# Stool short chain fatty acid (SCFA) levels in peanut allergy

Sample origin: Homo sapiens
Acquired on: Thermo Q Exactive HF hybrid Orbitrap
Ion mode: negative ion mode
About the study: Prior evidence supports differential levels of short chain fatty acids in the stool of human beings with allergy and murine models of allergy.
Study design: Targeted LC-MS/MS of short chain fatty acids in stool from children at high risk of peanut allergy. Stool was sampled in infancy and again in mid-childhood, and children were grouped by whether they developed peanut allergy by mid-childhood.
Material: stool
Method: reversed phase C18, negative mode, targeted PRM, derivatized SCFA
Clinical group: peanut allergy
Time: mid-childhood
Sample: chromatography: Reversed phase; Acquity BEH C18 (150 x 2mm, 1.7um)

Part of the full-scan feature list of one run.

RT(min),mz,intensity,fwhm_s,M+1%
9.58,429.0009,6.2e3,1,-
9.59,241.8922,1.3e4,45,-
9.59,321.0383,1.2e4,42,-
9.59,393.0201,1.1e4,41,-
9.59,349.0315,7.0e3,3,-
9.59,377.0248,7.8e3,6,-
9.60,227.1289,1.8e4,4,-
9.60,248.9995,1.6e4,9,-
9.60,327.0052,1.4e4,13,-
9.60,261.0005,9.5e3,4,-
9.60,201.9321,8.4e3,8,-
9.60,181.0091,8.1e3,3,-
9.60,172.8297,7.8e3,11,-
9.60,219.8454,7.7e3,1,-
9.61,347.0130,9.0e3,9,-
9.61,311.0168,8.2e3,2,-
9.61,282.9501,1.1e4,61,-
9.62,250.1452,6.9e3,4,-
9.62,262.9951,1.0e4,18,-
9.62,361.0137,9.5e3,13,-
9.62,379.1567,8.2e3,2,-
9.62,173.9772,8.0e3,1,-
9.62,224.9214,7.5e3,2,-
9.62,398.9904,6.5e3,3,-
9.63,170.9867,1.2e4,5,-
9.63,247.0201,1.1e4,51,-
9.63,197.0756,9.2e3,15,-
9.63,375.8785,9.0e3,23,-
9.63,166.9263,6.8e3,2,-
9.63,307.8911,6.6e3,3,-
9.63,171.9801,2.3e4,3,-
9.63,235.9907,1.9e4,7,-
9.63,254.9212,1.4e4,4,-
9.63,249.0193,6.1e3,4,-
9.64,396.9947,7.9e3,4,-
9.64,217.0093,6.6e3,6,-
9.65,443.8662,8.3e3,6,-
9.65,455.0147,7.1e3,3,-
9.65,273.0009,6.6e3,1,-
9.65,459.0119,6.0e3,2,-
9.65,190.9933,2.4e4,7,-
9.65,280.0109,9.8e3,11,-
9.65,317.8308,7.7e3,2,-
9.65,286.9926,6.9e3,3,-
9.65,439.0042,6.2e3,2,-
9.66,326.0166,8.6e3,5,-
9.66,343.0028,8.4e3,3,-
9.66,168.9912,7.5e3,7,-
9.66,187.9415,7.1e3,5,-
9.66,322.8873,6.3e3,4,-
9.67,261.0169,2.0e4,13,-
9.67,174.9978,1.1e4,6,-
9.67,287.9059,9.7e3,10,-
9.67,265.9511,8.3e3,12,-
9.67,174.9144,8.2e3,4,-
9.68,437.2763,1.9e4,12,-
9.68,180.8992,7.4e3,4,-
9.68,407.0354,7.2e3,4,-
9.68,309.0999,3.0e4,3,-
9.68,199.0008,8.9e3,11,-
9.68,214.9938,6.8e3,5,-
9.69,265.1483,2.1e4,33,-
9.69,193.9264,8.0e3,5,-
9.69,302.8995,8.0e3,10,-
9.69,259.8564,6.8e3,4,-
9.69,247.9240,6.6e3,4,-
9.69,208.9842,6.5e3,3,-
9.69,236.9957,7.2e3,2,-
9.69,375.0293,7.2e3,2,-
9.69,401.0261,7.5e3,2,-
9.69,329.2340,7.5e3,3,-
9.69,295.0004,7.4e3,11,-
9.69,162.8384,7.0e3,6,-
9.70,190.9933,2.2e4,2,-
9.70,315.0741,1.6e4,3,-
9.70,232.9447,5.8e3,2,-
9.70,226.1106,7.1e3,6,-
9.70,455.0152,6.5e3,2,-
9.71,308.9167,9.2e3,11,-
9.71,219.8454,7.7e3,2,-
9.71,176.9516,6.3e3,4,-
9.71,190.9933,2.4e4,15,-
9.71,151.0393,1.5e4,22,-
9.71,304.9144,1.1e4,8,-
9.71,346.9979,7.9e3,12,-
9.71,150.9461,7.4e3,5,-
9.71,333.8988,7.3e3,4,-
9.71,340.2038,7.1e3,2,-
9.71,307.8910,6.1e3,2,-
9.72,235.9905,1.9e4,5,-
9.72,199.8993,1.4e4,61,-
9.72,290.9917,1.2e4,15,-
9.72,333.9387,7.0e3,5,-
9.72,186.9984,6.4e3,2,-
9.72,216.9372,8.3e3,4,-
9.72,219.9499,7.4e3,3,-
9.72,242.8749,6.7e3,3,-
9.72,234.1582,6.2e3,3,-
9.72,330.8998,1.0e4,15,-
9.72,286.9926,8.8e3,4,-
9.72,242.9863,8.2e3,3,-
9.73,431.2294,1.2e4,2,-
9.73,405.0010,9.0e3,13,-
9.73,343.0230,8.0e3,1,-
9.73,475.0230,6.9e3,3,-
9.73,286.9764,2.3e4,8,-
9.73,242.0138,6.8e3,5,-
9.74,235.0978,9.5e3,6,-
9.74,217.0093,8.3e3,2,-
9.74,250.1452,7.8e3,7,-
9.74,406.0208,5.8e3,2,-
9.74,301.0324,6.8e3,3,-
9.74,459.0481,6.8e3,3,-
9.75,190.8880,1.3e4,74,-
9.75,343.0028,7.6e3,4,-
9.75,174.9981,1.8e4,5,-
9.75,287.0167,1.8e4,22,-
9.75,304.9151,9.7e3,11,-
9.75,329.0075,9.4e3,10,-
9.75,377.0246,8.7e3,12,-
9.75,254.9864,8.4e3,5,-
9.75,259.8563,7.8e3,4,-
9.76,154.9918,5.9e3,3,-
9.76,498.2905,1.0e4,2,-
9.76,245.0049,9.1e3,20,-
9.76,221.9027,8.0e3,2,-
9.76,174.9143,7.5e3,3,-
9.76,265.0672,7.1e3,3,-
9.76,340.2037,6.8e3,1,-
9.76,375.0291,6.7e3,3,-
9.77,235.8613,1.8e4,4,-
9.77,317.8308,8.2e3,7,-
9.77,392.9999,6.0e3,2,-
9.77,199.0021,9.1e3,2,-
9.77,260.0047,7.8e3,4,-
9.77,219.8453,6.4e3,3,-
9.77,272.8992,6.0e3,3,-
9.78,185.0027,1.2e4,32,-
9.78,159.9812,9.2e3,8,-
9.78,396.9947,8.0e3,7,-
9.78,227.0115,6.3e3,2,-
9.78,326.0167,6.1e3,2,-
9.78,174.9258,8.3e3,5,-
9.78,275.0128,8.2e3,1,-
9.78,230.9090,6.0e3,3,-
9.78,286.9125,5.8e3,4,-
9.79,235.9904,1.8e4,3,-
9.79,199.0009,9.0e3,14,-
9.79,347.0132,8.1e3,1,-
9.79,170.9869,1.4e4,24,-
9.79,248.0801,1.2e4,12,-
9.79,352.9884,8.2e3,9,-
9.79,243.9471,7.7e3,3,-
9.79,271.0379,7.1e3,3,-
9.80,188.8872,1.0e4,30,-
9.80,258.9814,9.2e3,16,-
9.80,368.8902,9.1e3,10,-
9.80,208.9841,8.1e3,6,-
9.81,375.2394,1.8e4,3,-
9.81,228.9029,8.5e3,6,-
9.81,201.9321,6.3e3,4,-
9.81,409.0511,9.1e3,25,-
9.81,326.0166,8.1e3,10,-
9.81,459.0118,6.1e3,3,-
9.82,234.0522,1.8e4,3,-
9.82,257.0255,1.1e4,27,-
9.82,265.0672,7.7e3,1,-
9.82,302.9917,7.5e3,19,-
9.82,247.9240,6.6e3,3,-
9.82,299.0528,8.8e3,16,-
9.82,406.0205,7.7e3,2,-
9.82,367.0242,7.6e3,2,-
9.82,329.2339,7.0e3,2,-
9.82,245.0217,6.3e3,3,-
9.82,219.8625,6.2e3,3,-
9.83,174.9982,1.9e4,5,-
9.83,346.9979,7.8e3,4,-
9.83,196.9467,8.4e3,20,-
9.83,195.0046,7.1e3,8,-
9.83,174.9145,7.0e3,3,-
9.84,267.9091,8.3e3,12,-
9.84,214.9937,7.3e3,2,-
9.84,313.0323,1.0e4,32,-
9.84,347.0134,8.2e3,2,-
9.84,199.0020,7.6e3,2,-
9.84,235.0036,6.9e3,8,-
9.84,229.9010,6.4e3,4,-
9.84,311.0138,9.4e3,13,-
9.84,291.0274,9.4e3,2,-
9.84,187.9414,7.3e3,4,-
9.84,159.9811,7.2e3,3,-
9.84,236.9956,6.5e3,2,-
9.84,235.8512,6.5e3,2,-
9.85,224.9792,1.5e4,13,-
9.85,197.0028,9.3e3,11,-
9.85,219.9500,8.6e3,6,-
9.85,459.0480,8.3e3,6,-
9.85,398.9904,7.3e3,1,-
9.85,409.0311,6.6e3,1,-
9.85,379.1567,8.8e3,12,-
9.85,207.0049,7.2e3,2,-
9.85,200.9192,6.5e3,3,-
9.85,174.9258,6.2e3,2,-
9.86,254.9900,1.1e4,62,-
9.86,360.9936,8.6e3,4,-
9.86,433.8720,7.7e3,2,-
9.86,302.8994,7.5e3,4,-
9.86,280.9831,6.3e3,4,-
9.86,342.0079,6.1e3,1,-
9.86,306.0656,1.3e4,2,-
9.86,227.0113,8.3e3,6,-
9.86,259.0207,7.9e3,10,-
9.86,234.1582,6.9e3,4,-
9.87,443.8661,9.3e3,9,-
9.87,343.0228,6.4e3,4,-
9.87,461.0076,6.9e3,2,-
9.87,281.0258,6.7e3,2,-
9.87,232.9447,6.4e3,3,-
9.87,235.9905,1.8e4,6,-
9.87,345.0385,1.2e4,51,-
9.87,262.9946,1.0e4,5,-
9.87,259.8562,6.6e3,6,-
9.88,295.0005,9.4e3,4,-
9.88,160.8413,7.4e3,6,-
9.88,322.8873,7.2e3,3,-
9.89,396.9949,8.0e3,11,-
9.89,235.8513,5.8e3,2,-
9.89,247.9848,1.2e4,11,-
9.89,329.0075,9.1e3,6,-
9.89,330.8997,7.6e3,5,-
9.89,242.8748,6.6e3,1,-
9.90,338.9887,1.8e4,32,-
9.90,265.9511,1.1e4,17,-
9.90,196.9840,8.3e3,20,-
9.90,159.9812,8.1e3,2,-
9.90,197.0757,7.5e3,3,-
9.90,393.0003,7.2e3,4,-
9.90,162.8384,6.3e3,4,-
9.90,230.9860,8.9e3,6,-
9.90,156.8941,8.1e3,20,-
9.90,265.0673,7.9e3,10,-
9.90,199.0005,7.4e3,4,-
9.90,226.1106,6.2e3,2,-
9.91,193.9264,7.9e3,26,-
9.91,449.0238,7.6e3,3,-
9.91,250.1452,6.7e3,2,-
9.91,295.0217,1.3e4,78,-
9.91,199.0015,8.0e3,5,-
9.91,162.9981,6.4e3,2,-
9.91,230.9090,7.0e3,2,-
9.91,304.9177,7.0e3,2,-
9.91,187.9415,6.9e3,2,-
9.92,174.9981,1.4e4,5,-
9.92,279.0266,7.5e3,1,-
9.92,235.8614,1.9e4,5,-
9.92,224.9957,1.4e4,23,-
9.93,262.9950,1.2e4,4,-
9.93,345.0186,1.1e4,22,-
9.93,248.0802,9.0e3,4,-
9.93,196.9467,7.6e3,4,-
9.93,429.0185,5.8e3,2,-
9.93,174.9144,8.3e3,3,-
9.93,295.0017,8.3e3,3,-
9.93,208.9841,8.2e3,5,-
9.93,368.8902,7.9e3,3,-
9.93,217.0093,7.8e3,4,-
9.93,195.0065,7.2e3,4,-
9.93,187.0383,7.1e3,2,-
9.93,248.9996,6.7e3,5,-
9.93,258.9814,6.6e3,1,-
9.94,375.2395,1.4e4,3,-
9.94,335.0541,1.2e4,44,-
9.94,228.9029,1.0e4,4,-
9.94,375.0090,8.4e3,8,-
9.94,242.9863,7.2e3,4,-
9.94,273.0010,1.3e4,13,-
9.94,274.0205,6.6e3,1,-
9.94,299.0123,6.5e3,2,-
9.94,360.9936,9.4e3,6,-
9.94,185.0274,6.6e3,5,-
9.94,226.0293,6.4e3,2,-
9.95,330.8997,9.3e3,6,-
9.95,389.0252,7.8e3,4,-
9.96,379.1568,7.4e3,8,-
9.96,235.9907,1.8e4,4,-
9.96,174.9258,9.0e3,7,-
9.96,215.0135,8.1e3,14,-
9.96,181.0100,6.4e3,3,-
9.96,262.9952,1.2e4,2,-
9.96,331.0801,1.0e4,2,-
9.96,367.0240,9.1e3,2,-
9.97,349.0296,9.6e3,18,-
9.97,250.1452,7.6e3,4,-
9.97,359.0341,7.5e3,4,-
9.97,176.9515,6.5e3,2,-
9.98,430.9968,7.9e3,2,-
9.98,156.8941,7.8e3,5,-
9.98,327.0281,7.2e3,1,-
9.98,303.2182,1.5e4,2,-
9.98,174.9979,1.1e4,6,-
9.99,353.0932,1.0e4,2,-
9.99,406.0208,7.8e3,9,-
9.99,159.9812,7.7e3,3,-
9.99,270.9815,1.0e4,7,-
9.99,214.9936,9.1e3,13,-
9.99,203.8442,8.8e3,5,-
9.99,207.0049,8.4e3,9,-
9.99,293.0228,8.1e3,3,-
9.99,307.0876,7.9e3,2,-
9.99,174.9145,7.8e3,3,-
9.99,160.8413,7.5e3,3,-
10.00,322.9776,1.8e4,22,-
10.00,361.0139,1.0e4,12,-
10.00,230.9875,9.2e3,13,-
10.00,242.9895,8.8e3,11,-
10.00,258.9813,8.5e3,2,-
10.00,457.0324,8.2e3,2,-
10.00,267.9091,7.8e3,6,-
10.00,317.8308,7.2e3,2,-
10.00,178.9773,1.3e4,83,-
10.00,347.0133,9.2e3,10,-
10.00,445.0124,8.3e3,14,-
10.00,274.0206,7.8e3,3,-
10.00,204.9892,6.5e3,2,-
10.01,251.0929,1.0e4,8,-
10.01,166.9263,8.4e3,2,-
10.01,275.0126,9.4e3,5,-
10.01,359.9988,9.0e3,21,-
10.01,187.9415,6.9e3,3,-
10.02,306.9990,2.0e4,52,-
10.02,236.9792,1.0e4,25,-
10.02,224.9214,6.6e3,2,-
10.02,230.9890,8.0e3,1,-
10.02,155.8734,7.6e3,2,-
10.02,259.8563,7.5e3,2,-
10.03,186.9984,7.3e3,15,-
10.03,227.0111,7.1e3,3,-
10.03,302.9918,9.4e3,8,-
10.03,245.0049,8.4e3,3,-
10.04,322.9981,3.2e4,9,-
10.04,375.0090,9.6e3,5,-
10.04,256.9393,8.0e3,3,-
10.04,219.9499,7.4e3,5,-
10.04,419.0168,7.3e3,2,-
10.04,361.0138,7.2e3,3,-
10.04,235.9909,1.9e4,5,-
10.04,192.9453,9.7e3,11,-
10.04,409.0511,8.8e3,2,-
10.04,187.0383,8.0e3,5,-
10.04,203.8442,8.1e3,2,-
10.04,367.0603,7.6e3,4,-
10.05,366.9840,9.4e3,25,-
10.05,405.0010,9.1e3,5,-
10.05,172.8297,7.7e3,6,-
10.05,278.9873,1.1e4,7,-
10.05,394.9764,1.1e4,4,-
10.05,356.9797,1.1e4,5,-
10.05,304.9155,9.7e3,13,-
10.05,409.0310,9.2e3,10,-
10.06,368.8903,7.4e3,7,-
10.06,322.8874,6.6e3,3,-
10.06,265.0674,9.3e3,2,-
10.06,375.0292,8.3e3,16,-
10.06,159.8932,7.7e3,4,-
10.06,349.0499,6.8e3,2,-
10.06,307.8754,5.9e3,3,-
10.07,312.9899,9.4e3,6,-
10.07,281.0422,7.9e3,8,-
10.07,180.8991,7.2e3,4,-
10.07,156.8941,7.0e3,4,-
10.07,280.9832,3.3e4,6,-
10.07,443.0965,2.5e4,3,-
10.07,388.9863,1.1e4,9,-
10.07,329.0435,9.9e3,35,-
10.07,273.0008,7.7e3,3,-
10.07,195.0066,6.5e3,4,-
10.08,265.9954,2.8e4,10,-
10.08,235.8619,1.9e4,5,-
10.08,256.1021,1.1e4,4,-
10.08,273.9188,1.1e4,40,-
10.08,375.2395,9.8e3,2,-
10.08,269.0022,8.7e3,6,-
10.08,174.9147,7.0e3,2,-
10.08,342.8219,3.2e4,4,-
10.08,330.0850,2.7e4,3,-
10.08,341.0954,1.6e4,3,-
10.08,294.9862,1.0e4,9,-
10.08,299.0528,8.0e3,8,-
10.08,443.8662,7.4e3,4,-
10.09,165.0429,1.9e4,3,-
10.09,170.9868,1.4e4,4,-
10.09,174.9981,9.7e3,3,-
10.09,415.0582,8.4e3,6,-
10.09,343.0222,7.1e3,3,-
10.09,212.9978,1.1e4,41,-
10.09,466.9979,8.9e3,10,-
10.09,344.9960,8.8e3,4,-
10.09,174.9258,7.5e3,2,-
10.09,236.9956,7.4e3,3,-
10.10,274.9928,8.2e3,2,-
